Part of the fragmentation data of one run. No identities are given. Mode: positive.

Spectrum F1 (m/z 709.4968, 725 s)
641.5118	100
642.5149	44
706.1370	14
643.5179	14
705.8029	11
607.3878	5
706.4775	4
365.1328	4
495.2690	4
551.3184	3
663.4710	3
686.7955	3
608.4033	2

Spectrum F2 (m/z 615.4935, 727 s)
615.4988	100
337.2730	6
313.2718	4

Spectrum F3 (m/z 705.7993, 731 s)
641.5129	100
705.8011	79
703.5477	46
642.5158	33
321.2439	9
394.2482	8
690.4590	8
447.3035	8
365.1379	7
200.1182	7
365.1047	7
423.2630	6
533.3305	6
690.1240	5
649.4077	5
383.3195	5
452.2735	5
495.2625	5
481.3128	4
475.2889	4
663.4637	4
551.3268	4

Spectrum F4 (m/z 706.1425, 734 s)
706.1396	100
703.5431	31
641.5142	28
365.1076	17
704.5546	14
642.5173	9
702.5646	8
365.1429	7
464.3538	7
690.1370	6
607.3981	5
452.2863	5
591.3744	5

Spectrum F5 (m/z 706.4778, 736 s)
706.4807	100
703.5403	28
704.5527	26
641.5179	20
365.0981	13
365.1314	8
409.2712	7
642.5186	7
679.4392	6
691.1287	6
467.3123	5
554.3714	5
479.3496	5
663.4772	4

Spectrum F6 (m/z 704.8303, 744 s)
365.1057	100
479.3465	64
467.8143	45
496.3271	40
467.3098	35
409.7685	33
679.4517	30
351.2272	29

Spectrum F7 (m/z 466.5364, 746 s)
466.5342	100
242.2469	5

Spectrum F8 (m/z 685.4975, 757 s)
617.5123	100
618.5145	49
683.5199	9
619.5139	7
683.4442	3

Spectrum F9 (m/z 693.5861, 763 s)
693.5787	100
465.3695	53
466.3775	17
538.5914	4
467.3867	4

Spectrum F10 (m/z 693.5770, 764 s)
693.5803	100
465.3719	44
466.3773	20
690.5650	6
691.5765	5
538.5966	5

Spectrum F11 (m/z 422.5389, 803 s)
149.0125	100
167.0236	67
131.0013	66
331.9543	16
185.0322	11
413.9801	10
308.9872	10
351.9612	10

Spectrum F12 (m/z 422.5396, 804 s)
131.0021	100
149.0125	92
167.0227	60
98.9743	17
415.9756	12
307.9957	12
413.9854	12
393.9614	11
112.9919	11
132.0065	10

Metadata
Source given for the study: food metagenome
Mass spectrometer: maXis
Food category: food_source_complex
Setting: solid material, frozen
Method: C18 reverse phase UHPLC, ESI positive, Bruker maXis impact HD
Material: Granola_bar_NFS
Extract: ethanol-water (19:1)
Study: GFOP - Food - Beverage - Data set 1
Tags: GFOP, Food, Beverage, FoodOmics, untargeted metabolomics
